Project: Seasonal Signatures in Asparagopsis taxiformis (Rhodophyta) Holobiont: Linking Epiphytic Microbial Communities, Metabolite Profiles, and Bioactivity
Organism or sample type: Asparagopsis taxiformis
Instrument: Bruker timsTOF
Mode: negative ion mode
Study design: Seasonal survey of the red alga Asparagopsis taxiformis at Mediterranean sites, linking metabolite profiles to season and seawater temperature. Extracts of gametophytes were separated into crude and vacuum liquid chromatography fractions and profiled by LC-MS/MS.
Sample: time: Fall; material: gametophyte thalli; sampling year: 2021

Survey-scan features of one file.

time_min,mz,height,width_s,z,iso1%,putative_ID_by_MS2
0.51,438.990,3.3e3,9,-,-,
0.51,458.895,3.3e3,9,-,-,
0.51,436.992,3.2e3,11,-,-,
0.51,499.090,3.0e3,7,-,-,
0.53,126.905,1.9e6,9,-,-,
0.53,230.811,1.7e5,9,-,-,
0.53,228.814,1.7e5,9,-,-,
0.53,264.819,1.4e5,5,-,-,
0.53,262.821,1.4e5,5,-,-,
0.53,185.028,7.9e4,7,-,-,
0.53,380.748,1.7e4,7,-,-,
0.53,358.845,1.5e4,5,-,-,
0.53,250.072,1.1e4,5,-,-,
0.53,310.725,1.0e4,7,-,-,
0.53,322.808,9.6e3,5,-,-,
0.53,332.720,8.8e3,9,-,-,
0.53,356.846,8.2e3,5,-,-,
0.53,356.987,7.1e3,9,-,-,
0.53,170.979,7.1e3,11,-,-,
0.53,120.909,7.0e3,11,-,-,
0.53,118.912,7.0e3,13,-,-,
0.53,417.087,6.4e3,11,-,-,
0.53,354.990,6.1e3,9,-,-,
0.53,121.030,5.9e3,5,-,-,
0.53,174.881,5.6e3,7,-,-,
0.53,308.727,5.4e3,7,-,-,
0.53,288.822,5.3e3,7,-,-,
0.53,243.063,4.6e3,7,-,-,
0.53,330.722,4.0e3,9,-,-,
0.53,256.814,4.0e3,7,-,-,
0.53,334.719,3.6e3,9,-,-,
0.53,101.061,3.6e3,7,-,-,
0.53,142.917,3.2e3,16,-,-,
0.53,302.732,3.2e3,11,-,-,
0.56,276.800,2.0e5,26,-,-,
0.56,343.038,7.6e4,11,1,36,
0.56,335.084,1.7e4,13,1,27,
0.56,208.912,1.4e4,11,-,-,
0.56,238.907,1.1e4,9,-,-,
0.56,236.909,1.1e4,9,-,-,
0.56,322.930,1.0e4,9,-,-,
0.56,342.835,1.0e4,11,-,-,
0.56,206.915,9.5e3,13,-,-,
0.56,350.925,8.0e3,13,-,-,
0.56,344.832,7.6e3,11,-,-,
0.56,320.932,7.0e3,13,-,-,
0.56,200.823,6.9e3,11,-,-,
0.56,485.050,6.5e3,13,1,49,
0.56,258.812,6.4e3,9,-,-,
0.56,180.918,6.2e3,13,-,-,
0.56,348.927,5.7e3,13,-,-,
0.56,178.920,5.5e3,7,-,-,
0.56,380.918,5.0e3,7,-,-,
0.56,340.837,4.7e3,11,-,-,
0.56,346.927,4.4e3,22,-,-,
0.56,202.821,4.4e3,11,-,-,
0.56,501.027,4.2e3,10,-,-,
0.56,299.007,3.8e3,13,-,-,
0.56,241.018,3.5e3,13,-,-,
0.60,201.026,5.1e5,14,1,17,
0.60,187.010,6.5e4,13,1,19,
0.60,159.015,3.5e4,13,1,16,
0.60,143.020,3.3e4,14,1,18,
0.60,157.036,2.7e4,16,1,20,
0.60,359.015,2.2e4,13,1,27,
0.60,329.022,2.1e4,12,1,28,
0.60,301.027,1.7e4,12,-,-,
0.60,287.012,7.5e3,11,-,-,
0.60,345.000,6.5e3,11,-,-,
0.60,303.025,6.2e3,16,-,-,
0.60,302.029,6.0e3,16,-,-,
0.60,173.013,5.0e3,21,-,-,
0.60,129.005,4.4e3,18,-,-,
0.60,336.909,3.7e3,7,-,-,
0.60,315.006,3.6e3,17,-,-,
0.60,115.025,3.6e3,13,-,-,
0.60,194.896,3.4e3,7,-,-,
0.63,217.003,1.2e5,18,1,7,
0.63,174.993,1.8e4,17,-,-,
0.63,202.988,1.8e4,15,-,-,
0.63,342.676,8.5e3,14,-,-,
0.63,344.675,8.4e3,14,-,-,
0.63,317.005,7.4e3,11,-,-,
0.63,172.994,6.5e3,17,-,-,
0.63,145.000,5.4e3,10,-,-,
0.63,346.672,4.0e3,12,-,-,
0.63,117.005,3.0e3,10,-,-,
0.66,340.677,3.9e3,12,-,-,
0.66,132.982,3.0e3,18,-,-,
0.70,271.844,1.2e4,21,-,-,
0.70,254.818,7.4e3,26,-,-,
0.72,394.657,3.2e3,16,-,-,
0.74,168.947,1.3e4,17,-,-,
0.74,390.663,9.6e3,18,-,-,
0.74,392.661,8.5e3,18,-,-,
0.78,170.944,9.9e3,16,-,-,
0.78,388.664,4.6e3,15,-,-,
0.87,438.650,3.5e4,112,-,-,
0.89,440.645,1.3e4,114,-,-,
1.97,436.649,1.2e4,97,-,-,
2.06,563.554,1.6e4,71,-,-,
2.11,188.905,1.4e4,143,-,-,
2.13,404.725,4.7e3,74,-,-,
2.15,337.740,4.0e3,102,-,-,
2.18,531.630,6.5e3,79,-,-,
2.29,448.649,3.6e3,56,-,-,
2.64,312.823,1.0e4,36,-,-,
2.68,226.830,1.2e4,141,-,-,
2.80,380.714,1.2e5,45,-,-,
3.30,176.936,4.7e3,157,-,-,
4.02,222.915,3.1e3,124,-,-,
4.04,141.017,4.2e3,119,-,-,
4.29,420.188,3.3e3,8,-,-,
4.52,508.589,8.0e3,14,-,-,
4.53,510.587,7.8e3,14,-,-,
4.53,506.591,3.8e3,15,-,-,
4.53,512.585,3.7e3,14,-,-,
4.60,246.928,3.0e3,43,-,-,
4.81,242.176,5.6e3,12,-,-,
5.00,430.828,3.5e3,13,-,-,
5.05,458.673,3.8e3,8,-,-,
5.05,456.675,3.3e3,6,-,-,
5.18,209.085,5.5e3,8,-,-,
5.27,221.067,3.5e3,31,-,-,
5.32,261.060,3.3e3,30,-,-,
5.39,239.078,2.0e4,34,1,17,
5.41,418.200,6.4e4,8,1,26,
5.41,440.181,4.8e3,8,1,28,
5.45,157.124,5.4e3,10,-,-,
5.48,293.176,1.1e5,6,1,19,C17H25O4-
5.48,236.106,3.7e4,6,1,17,
5.48,315.158,5.7e3,7,-,-,
5.50,221.155,2.2e4,6,1,14,
5.50,220.147,4.8e3,5,-,-,
5.54,309.171,3.1e3,11,-,-,
5.59,221.085,3.9e3,11,-,-,
5.76,294.904,5.6e3,161,-,-,
5.86,182.825,3.5e3,128,-,-,
5.97,188.939,1.5e4,173,-,-,
6.00,228.932,8.4e3,171,-,-,
6.02,206.950,6.2e3,175,-,-,
6.02,312.914,3.7e3,119,-,-,
6.03,122.968,6.5e3,140,-,-,
6.05,393.232,3.8e3,6,-,-,
6.05,400.868,3.8e3,158,-,-,
6.09,171.139,4.3e3,7,-,-,
6.10,334.897,6.3e3,150,-,-,
6.22,206.155,5.5e3,8,-,-,
6.26,313.158,5.3e3,11,-,-,
6.28,235.122,2.2e4,6,1,16,
6.28,221.155,1.3e4,6,-,-,
6.28,292.192,5.9e3,6,-,-,
6.28,352.213,3.3e3,6,-,-,
6.30,116.929,1.4e4,309,-,-,
6.37,371.174,3.1e3,5,-,-,
6.52,669.316,1.2e4,7,1,35,
6.58,271.228,3.1e3,15,-,-,
6.58,140.978,3.0e3,150,-,-,
6.62,527.254,1.0e4,6,1,32,
6.62,277.184,7.5e3,16,-,-,
6.64,297.153,7.5e4,9,1,20,
6.64,445.187,6.4e4,6,1,25,
6.64,265.109,1.5e4,6,-,-,
6.64,771.339,9.1e3,5,1,49,
6.64,145.051,7.5e3,8,-,-,
6.64,431.171,6.2e3,6,-,-,
6.64,425.158,5.7e3,6,-,-,
6.64,115.040,3.8e3,6,-,-,
6.64,385.166,3.2e3,5,-,-,
6.67,265.148,7.1e4,6,1,13,
6.67,337.146,3.6e3,10,-,-,
6.76,291.200,6.7e3,11,-,-,
6.82,767.407,7.7e3,7,1,41,
6.84,701.342,3.5e3,7,-,-,
6.87,594.963,4.8e3,7,-,-,
6.89,351.161,1.2e4,8,1,20,
6.89,457.125,5.8e3,8,-,-,
6.89,435.144,5.2e3,8,-,-,
6.91,311.169,1.8e5,9,1,19,C17H27O3S-
6.91,270.141,8.7e3,7,2,33,
6.91,485.275,3.1e3,8,-,-,
6.93,531.073,3.1e3,5,-,-,
6.93,351.221,3.1e3,6,-,-,
6.95,309.174,2.2e4,7,1,17,
6.95,685.314,3.2e3,6,-,-,
6.97,481.257,4.6e4,7,1,24,LPG 16:1; C22H43O9P [M-H]-
7.00,699.327,7.8e3,6,1,42,
7.00,679.391,3.4e3,6,-,-,
7.02,555.285,2.4e5,8,1,29,
7.02,577.267,1.9e4,9,1,29,
7.02,599.248,9.6e3,9,1,26,
7.02,305.216,4.8e3,12,-,-,
7.02,639.241,4.1e3,8,-,-,
7.02,344.828,4.0e3,8,-,-,
7.02,637.288,3.2e3,9,-,-,
7.05,337.983,8.7e3,6,-,-,
7.05,338.982,7.2e3,6,-,-,
7.05,339.981,3.4e3,6,-,-,
7.05,631.266,3.2e3,6,-,-,
7.08,277.149,5.5e4,8,2,32,
7.08,483.273,5.3e4,6,1,25,LPG 16:0; C22H45O9P [M-H]-
7.08,705.292,2.0e4,8,1,34,
7.08,199.170,1.6e4,6,-,-,
7.08,278.149,7.4e3,8,2,25,
7.08,505.255,4.5e3,5,-,-,
7.11,353.201,1.3e4,6,-,-,
7.11,725.342,9.4e3,6,-,-,
7.11,683.332,4.6e3,12,-,-,
7.11,719.309,3.4e3,7,-,-,
7.13,591.339,4.6e3,6,-,-,
7.13,470.725,3.4e3,10,-,-,
7.15,325.185,1.7e5,8,1,20,
7.15,365.176,1.0e4,9,1,18,
7.15,449.159,4.0e3,10,-,-,
7.15,471.141,3.5e3,10,-,-,
7.17,397.227,7.8e3,6,-,-,
7.17,697.348,4.7e3,6,-,-,
7.19,741.374,4.4e3,6,-,-,
7.21,605.355,2.5e4,6,1,31,
7.21,293.179,2.4e4,6,1,18,
7.23,441.253,4.2e3,6,-,-,
7.25,284.157,6.9e3,5,2,29,
7.25,326.270,3.8e3,5,-,-,
7.30,653.322,6.2e3,6,1,34,
7.30,487.343,3.2e3,8,-,-,
7.32,561.084,5.0e3,5,-,-,
7.32,559.086,3.7e3,5,-,-,
7.34,463.291,3.7e3,11,-,-,
7.35,299.260,3.3e3,14,-,-,
7.38,713.397,3.6e4,6,1,33,
7.38,699.381,9.5e3,5,-,-,
7.38,781.285,3.1e3,5,-,-,
7.40,339.200,9.5e4,8,1,22,
7.40,653.376,4.9e4,6,1,32,
7.40,675.357,9.2e3,6,1,34,
7.40,379.193,4.7e3,9,-,-,
7.40,697.340,4.2e3,6,-,-,
7.42,683.332,9.8e3,6,-,-,
7.44,225.186,6.9e3,8,-,-,
7.46,653.302,3.7e3,5,-,-,
7.48,699.364,2.7e4,6,1,38,
7.48,595.045,1.4e4,6,1,24,
7.48,593.048,8.3e3,6,-,-,
7.48,785.373,5.4e3,6,1,41,
7.48,625.336,4.2e3,6,-,-,
7.48,599.039,3.9e3,6,-,-,
7.50,337.205,1.1e4,5,-,-,
7.50,537.307,9.5e3,11,1,36,
7.50,597.328,7.1e3,11,1,37,
7.50,583.315,5.1e3,8,1,34,
7.52,457.741,4.5e3,19,-,-,
7.52,543.074,4.1e3,5,-,-,
7.52,541.076,3.2e3,5,-,-,
7.54,213.186,6.0e3,7,-,-,
7.54,705.353,4.7e3,4,-,-,
7.56,719.369,8.8e3,5,1,43,
7.56,711.363,6.0e3,5,1,43,
7.59,569.622,1.4e4,20,-,-,
7.61,627.352,3.4e3,4,-,-,
7.63,381.232,6.9e3,5,-,-,
7.65,473.283,1.5e4,6,1,32,
7.65,297.244,5.0e3,16,-,-,
7.68,313.239,6.8e3,6,-,-,
7.72,459.311,4.3e3,4,-,-,
7.72,425.258,3.9e3,4,-,-,
7.74,321.211,5.0e3,5,-,-,
7.75,469.284,3.0e3,4,-,-,
7.77,623.416,6.3e3,5,-,-,
7.77,368.317,5.9e3,5,-,-,
7.77,539.322,4.1e3,11,-,-,
7.77,599.344,3.9e3,10,-,-,
7.79,299.202,5.0e4,7,1,22,
7.88,233.155,1.0e4,7,-,-,
7.90,239.202,1.2e4,6,1,17,
7.90,603.338,4.9e3,7,-,-,
7.94,301.217,2.5e4,11,1,26,
7.96,545.089,1.1e4,6,-,-,
7.96,543.091,8.3e3,6,-,-,
7.96,617.355,7.8e3,7,1,39,
7.96,547.086,5.5e3,6,-,-,
7.98,255.233,7.2e4,9,1,17,
8.01,491.323,1.6e5,7,1,27,
8.01,551.344,1.5e5,7,1,31,
8.01,537.328,4.6e4,7,1,31,
8.01,513.305,1.7e4,7,1,31,
8.01,527.299,1.6e4,7,1,36,
8.01,619.235,7.6e3,7,-,-,
8.01,253.093,4.6e3,7,-,-,
8.01,573.247,4.4e3,7,-,-,
8.01,573.326,3.5e3,7,-,-,
8.01,535.287,3.4e3,8,-,-,
8.04,227.202,2.0e5,6,1,17,
8.04,579.050,1.3e4,6,-,-,
8.04,661.417,9.4e3,6,-,-,
8.04,581.047,8.8e3,6,-,-,
8.04,623.077,4.5e3,6,-,-,
8.07,623.321,2.3e4,7,1,35,
8.07,677.308,4.1e3,6,-,-,
8.07,679.306,3.3e3,5,-,-,
8.11,443.301,5.6e3,5,-,-,
8.11,661.381,5.1e3,5,1,51,
8.11,277.218,5.0e3,9,-,-,
8.13,250.145,5.9e3,5,-,-,
8.13,857.474,5.9e3,5,1,54,
8.13,797.454,3.8e3,5,-,-,
8.14,637.336,3.3e3,6,-,-,
8.16,449.222,1.1e4,5,2,41,
8.16,461.329,3.5e3,4,-,-,
8.18,517.339,5.4e3,6,-,-,
8.18,577.360,5.2e3,6,-,-,
8.21,666.060,5.1e3,5,1,43,
8.27,675.433,5.4e3,6,-,-,
8.29,205.160,1.8e5,6,1,15,
8.31,449.331,3.8e4,5,1,27,
8.35,253.217,2.1e5,7,1,19,
8.35,613.011,7.5e3,4,-,-,
8.38,456.230,6.1e3,6,2,46,
8.38,583.512,3.6e3,7,-,-,
8.42,495.315,5.2e3,6,-,-,
8.42,363.290,3.5e3,5,-,-,
8.42,396.348,3.3e3,6,-,-,
8.44,281.249,1.5e4,14,1,20,
8.44,475.346,1.1e4,6,1,33,
8.46,303.233,1.6e4,7,1,21,
8.52,241.217,2.1e5,7,1,15,
8.52,689.447,6.5e3,6,-,-,
8.52,571.512,4.8e3,7,1,49,
8.52,414.906,4.2e3,5,-,-,
8.54,477.305,3.2e3,5,-,-,
8.56,353.306,3.3e4,6,1,27,
8.58,279.233,6.5e4,6,1,19,
8.58,649.380,3.9e3,5,-,-,
8.60,433.332,7.7e3,7,1,29,
8.62,545.387,4.3e3,6,-,-,
8.66,301.217,2.6e4,7,1,22,
8.66,427.379,3.0e3,6,-,-,
8.68,484.305,1.2e4,7,-,-,
8.70,477.361,1.4e4,5,1,27,
8.70,477.304,1.2e4,5,-,-,
8.73,465.304,2.5e4,6,1,30,
8.75,305.197,4.8e4,37,1,25,
8.75,679.390,8.1e3,6,-,-,
8.75,665.374,4.1e3,6,-,-,
8.77,352.322,1.5e4,6,-,-,
8.77,412.343,1.1e4,6,-,-,
8.77,398.327,4.7e3,4,-,-,
8.77,351.203,4.4e3,24,1,33,
8.80,351.290,1.5e4,7,1,23,
8.80,467.232,3.0e3,70,-,-,
8.82,267.233,4.0e4,11,1,18,
8.82,534.302,7.5e3,6,-,-,
8.82,709.418,3.7e3,6,-,-,
8.82,341.270,3.4e3,6,-,-,
8.87,479.320,5.7e4,6,1,31,
8.87,305.249,3.9e3,12,-,-,
8.87,855.493,3.3e3,24,1,49,
8.89,447.348,1.8e4,6,1,28,
8.89,701.411,5.6e3,7,1,43,
8.89,331.288,3.7e3,62,-,-,
8.92,695.422,2.6e4,6,1,39,
8.92,681.406,1.5e4,6,1,34,
8.92,635.402,7.8e3,6,-,-,
8.92,411.170,3.1e3,69,-,-,
8.94,785.450,2.0e4,7,1,49,
8.94,935.418,1.0e4,18,1,49,
8.94,284.260,7.5e3,42,1,23,
8.94,715.426,5.1e3,7,-,-,
8.97,377.305,1.6e4,7,-,-,
8.97,549.383,1.5e4,8,1,32,
8.97,590.446,9.0e3,7,-,-,
8.97,527.819,3.3e3,17,-,-,
9.00,255.233,2.0e6,7,1,17,
9.00,329.288,6.0e4,66,1,24,
9.00,585.528,5.2e4,9,1,41,
9.00,690.283,2.3e4,37,1,28,
9.00,743.457,6.6e3,7,-,-,
9.00,729.625,6.5e3,9,1,58,
9.00,561.438,6.3e3,7,-,-,
9.00,323.221,3.8e3,7,-,-,
9.00,663.504,3.7e3,9,-,-,
9.00,863.396,3.5e3,29,-,-,
9.00,896.542,3.4e3,7,-,-,
9.03,493.335,2.7e4,5,1,34,
9.03,658.277,9.5e3,19,1,31,
9.06,676.270,6.9e3,39,1,37,
9.06,672.293,5.8e3,17,1,32,
9.06,761.451,3.8e3,7,-,-,
9.06,355.322,3.7e3,14,-,-,
9.09,811.467,9.0e3,9,1,48,
9.12,409.265,8.1e3,66,1,26,
9.12,477.359,3.8e3,7,-,-,
9.15,303.233,4.6e4,9,1,22,
9.15,408.267,2.3e4,64,-,-,
9.15,443.242,2.0e4,57,-,-,
9.15,721.456,1.6e4,7,-,-,
9.18,563.399,2.4e4,9,1,33,
9.18,604.461,1.4e4,6,-,-,
9.18,331.057,1.3e4,7,-,-,
9.18,983.404,1.2e4,7,1,55,
9.18,445.239,7.8e3,51,-,-,
